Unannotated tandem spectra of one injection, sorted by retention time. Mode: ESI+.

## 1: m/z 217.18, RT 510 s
175.88 100
127.07 87
198.95 77
155.00 59
172.90 41
98.90 40
216.90 39
174.93 38
157.13 33
200.27 33
207.83 28
170.98 24
179.55 23
73.00 19
139.04 18
151.31 17
178.76 17
129.05 15
176.95 15
172.15 13
196.07 11
160.78 10
161.36 10
145.09 9
135.14 8
189.04 7
146.87 6
83.00 6
154.38 4
87.19 4
115.12 4
132.96 4
96.80 4
109.03 4
192.55 4
133.95 3

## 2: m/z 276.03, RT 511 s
234.79 100
258.06 24
259.05 18
245.18 17
244.11 14
252.35 13
233.87 12
257.02 11
247.86 8
208.93 6
260.98 5
187.26 5
156.92 5
146.93 5
241.01 4
260.25 4
185.04 3
231.28 3
237.70 3
204.25 3

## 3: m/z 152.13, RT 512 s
131.31 100
134.96 55
111.00 38
107.88 32
140.40 29
134.04 27
152.11 27
106.80 12
104.91 9
124.17 7
109.23 6
89.96 5
109.94 5
131.95 4
149.91 4
125.14 4
84.59 3

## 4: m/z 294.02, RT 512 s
252.85 100
288.05 23
270.74 19
258.10 14
276.18 13
237.30 13
249.03 11
294.20 9
277.31 7
277.93 6
275.56 5
217.23 5
238.21 5
276.78 5
101.17 5
231.01 4
254.16 4
90.91 3

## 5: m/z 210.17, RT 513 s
193.05 100
168.89 24
182.08 16
192.10 12
194.10 11
210.05 8
164.16 7
173.75 7
154.22 6
189.54 4
150.14 3

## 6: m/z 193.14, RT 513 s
151.86 100
116.96 89
58.82 25
175.00 25
134.99 8
100.94 3

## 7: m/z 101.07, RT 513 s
59.91 100
58.92 71
83.12 24
80.41 21
73.04 10
79.79 6
82.53 3

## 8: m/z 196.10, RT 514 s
154.84 100
160.98 55
179.06 50
196.15 46
178.09 35
174.96 27
153.92 11
95.09 9
133.06 9
134.94 8
83.98 7
151.80 6
80.97 6
138.17 6
184.12 5
187.09 5
91.18 4
151.04 4
83.17 4
136.24 4
149.36 4
149.94 3
96.16 3
114.10 3
173.06 3
167.05 3

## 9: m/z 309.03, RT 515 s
267.85 100
262.91 67
291.11 49
193.21 15
290.31 14
249.22 13
210.26 12
273.01 12
285.91 9
153.02 9
248.24 8
270.72 8
219.07 7
267.03 7
265.90 7
273.93 7
281.41 7
195.25 5
300.41 5
236.11 5
195.95 5
309.17 4
208.29 4
261.21 4

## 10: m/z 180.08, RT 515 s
139.85 100
163.11 25
152.81 11
160.52 9
144.89 6
135.10 5
94.89 5
165.12 5
157.67 3
136.95 3

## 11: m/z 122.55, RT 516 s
101.36 100
101.88 37
95.02 28
80.80 25
104.96 21
103.98 18
110.35 12
79.95 11
76.87 10
82.11 7
105.89 6
93.71 6
115.38 4
78.79 3

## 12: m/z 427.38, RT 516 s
268.98 100
287.17 47
128.97 22
408.92 13
140.89 11
391.20 8
301.05 8
413.31 8
231.25 7
131.15 7
268.15 6
251.45 6
391.85 5
342.64 5
286.60 4
240.40 4
313.29 3
315.24 3
304.35 3

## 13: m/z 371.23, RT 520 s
133.02 100
177.02 96
283.12 53
327.29 32
265.02 19
353.12 18
259.12 18
221.07 17
147.00 13
240.82 8
309.15 6
240.12 6
131.06 6
129.06 5
239.15 4
317.23 3

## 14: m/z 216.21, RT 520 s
174.83 100
199.11 44
171.06 29
198.22 27
216.06 13
173.10 13
204.91 9
180.83 8
163.04 7
194.96 5
173.86 5
187.56 5
207.19 4
197.64 3
176.06 3
189.25 3
203.09 3

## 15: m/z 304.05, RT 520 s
262.82 100
286.17 26
287.09 22
280.75 14
285.21 14
243.17 12
276.15 10
263.92 10
219.27 10
163.02 8
262.02 7
259.84 7
267.25 7
269.29 5
296.41 5
268.16 5
251.07 4
259.20 4
176.53 4
247.95 4

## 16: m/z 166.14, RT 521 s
148.95 100
124.77 29
166.16 24
145.61 23
124.07 16
119.98 11
107.02 9
123.01 9
130.98 8
145.08 7
136.01 7
148.15 6
138.86 4
154.20 3

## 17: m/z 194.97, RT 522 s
153.90 100
134.89 16
138.13 11
177.01 8
88.83 6
133.10 6
166.08 5
195.07 4
152.85 4
57.89 3

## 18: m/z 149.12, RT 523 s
73.06 100
130.91 57
117.07 45
148.98 41
128.17 26
58.88 10
136.91 5
72.41 4
120.89 4
104.05 4
102.96 3

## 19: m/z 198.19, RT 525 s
157.91 100
181.03 24
111.03 10
97.89 9
97.06 9
82.89 8
83.94 5
68.96 5
189.50 5
95.99 5
106.93 5
121.97 4
190.20 4
93.05 4
108.10 3
198.21 3
129.01 3
70.00 3
73.04 3
71.03 3

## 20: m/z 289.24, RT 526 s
247.74 100
271.22 61
289.30 43
271.97 26
145.04 24
216.83 17
245.57 14
191.42 12
221.02 11
183.12 11
226.05 10
195.14 10
107.07 8
258.12 8
250.87 8
265.53 7
242.96 7
243.99 6
229.03 6
269.79 6
233.38 5
213.29 5
249.12 5
219.04 4
171.12 3

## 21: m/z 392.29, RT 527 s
148.94 100
149.90 48
280.11 35
166.94 20
278.84 14
261.33 8
167.96 7
374.14 6
261.91 5
350.82 3

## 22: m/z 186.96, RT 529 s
145.80 100
124.86 29
114.80 23
142.94 22
168.98 15
96.92 13
130.01 10
87.91 10
159.08 5
135.86 4
187.18 3
168.33 3

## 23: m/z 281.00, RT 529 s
234.94 100
263.13 59
260.23 33
272.09 32
236.17 27
281.02 23
240.08 20
225.27 19
272.60 17
244.38 16
257.59 16
265.16 15
234.03 14
245.41 11
203.14 11
231.17 11
195.33 9
197.41 8
223.10 8
220.16 8
229.01 8
167.96 8
153.87 8
248.65 7
105.42 7
179.07 7
262.29 6
127.91 5
181.28 5
252.62 5
182.17 5
210.13 5
139.08 5
135.28 5
201.94 4
157.22 4

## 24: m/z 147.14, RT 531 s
126.26 100
146.97 97
106.10 65
126.97 52
138.08 38
138.64 35
118.89 24
128.98 17
105.16 14
108.90 11
94.92 10
69.03 9
133.08 8
101.14 8
135.42 6
93.75 5
132.12 5
73.08 4
74.04 4
129.96 4

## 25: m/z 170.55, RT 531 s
88.91 100
149.80 15
71.92 14
153.02 4
155.00 4

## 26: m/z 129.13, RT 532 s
108.40 100
117.22 45
110.93 21
120.00 15
126.21 8
83.03 5
101.02 5
69.19 3
118.03 3

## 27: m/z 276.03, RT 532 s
234.88 100
258.10 32
233.86 11
267.18 11
239.94 10
217.29 9
150.21 8
229.92 8
162.17 8
252.60 7
158.92 7
213.01 6
103.90 5
261.15 5
235.95 4
230.90 4
276.31 4
259.37 4
106.00 4
148.20 3
238.04 3
214.20 3
248.09 3

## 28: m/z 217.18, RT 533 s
199.05 100
127.15 66
173.12 56
174.96 45
170.95 44
73.02 40
175.90 32
145.08 24
155.08 21
98.94 17
217.05 16
172.06 16
189.20 15
158.03 14
80.77 11
157.01 11
111.14 10
184.89 10
194.86 8
196.15 8
82.98 7
160.82 7
181.16 6
129.34 5
147.01 5
123.11 5
127.94 5
182.09 5
161.87 4
154.28 4
100.03 3

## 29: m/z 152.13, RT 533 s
131.35 100
110.91 94
134.98 71
130.80 67
151.92 58
107.79 42
134.13 34
124.03 26
140.36 23
106.95 21
89.67 16
109.85 14
89.02 12
142.74 9
104.67 8
137.60 7
109.02 6
90.34 5
125.95 4
119.95 4
65.97 3

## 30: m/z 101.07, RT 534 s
59.84 100
58.85 45
82.86 12
72.98 5
97.58 4
55.04 3

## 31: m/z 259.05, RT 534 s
212.87 100
217.96 32
241.06 12
182.99 12
212.29 8
259.05 4
165.04 4
235.87 4
200.18 3
241.99 3

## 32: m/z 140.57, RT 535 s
119.88 100
128.71 29
98.88 11
121.88 10

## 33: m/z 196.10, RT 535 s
154.90 100
178.17 38
179.20 38
196.06 35
161.12 23
84.02 17
175.02 15
138.01 14
138.88 12
153.89 11
135.96 11
120.80 11
95.00 10
150.99 10
97.17 9
154.40 8
150.20 8
90.03 8
110.99 7
137.18 6
123.03 5
152.07 5
98.21 4
80.86 4
160.32 4
168.01 3
133.08 3
152.96 3
149.30 3

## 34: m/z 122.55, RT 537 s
101.39 100
110.76 12
78.71 7
82.17 4
104.99 3
104.04 3

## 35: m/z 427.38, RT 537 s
268.91 100
287.11 50
128.86 31
409.29 19
251.30 11
269.56 10
408.77 8
381.10 8
417.59 5
410.07 5
312.91 5
385.96 5
392.50 5
364.26 4
189.09 4
301.30 3
146.89 3

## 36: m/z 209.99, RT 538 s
168.80 100
192.11 57
194.11 47
210.26 45
189.37 35
193.14 35
154.19 31
186.89 24
163.22 19
198.40 10
178.72 10
150.14 9
165.23 8
173.95 8
182.34 8
195.65 6
152.23 6
99.03 6
153.34 6
197.78 5
172.67 5
149.18 4
110.75 4
168.15 4
139.00 4
151.25 3
96.97 3

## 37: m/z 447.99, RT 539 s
429.08 100
431.03 95
395.13 92
329.48 63
247.16 48
433.77 45
407.00 42
430.23 35
358.17 33
186.89 31
316.03 27
315.24 26
432.28 24
391.23 21
136.25 20
347.42 18
278.17 18
288.03 18
387.21 17
429.70 17
226.20 16
359.16 15
316.99 14
413.02 14
405.91 12
148.87 10
284.75 5

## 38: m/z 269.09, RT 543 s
251.07 100
233.18 32
224.13 23
241.27 15
227.85 14
269.18 13
211.31 12
223.09 11
215.30 10
252.39 10
201.22 8
109.03 7
123.07 7
133.24 7
225.33 6
165.00 6
95.17 5
226.62 5
134.75 4
151.15 4

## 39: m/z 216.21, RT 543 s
174.94 100
198.98 77
171.06 43
216.11 30
195.74 28
197.96 25
192.97 12
189.06 11
134.07 7
147.83 6
202.45 5
143.21 5
181.29 4
110.03 3

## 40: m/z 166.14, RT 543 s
149.10 100
124.93 49
148.07 41
124.09 33
166.16 33
145.56 21
126.09 19
154.36 14
120.17 13
108.90 8
144.87 7
130.97 7
129.96 5
93.11 5
108.03 5
81.87 5
136.37 5
138.00 5
116.00 4

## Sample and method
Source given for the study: sea water
Acquired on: TSQ Vantage (Thermo Scientific)
Material: surface seawater
Setting: coastal bay, surface water
Method: reverse phase LC, TSQ Vantage SRM, ESI
Study: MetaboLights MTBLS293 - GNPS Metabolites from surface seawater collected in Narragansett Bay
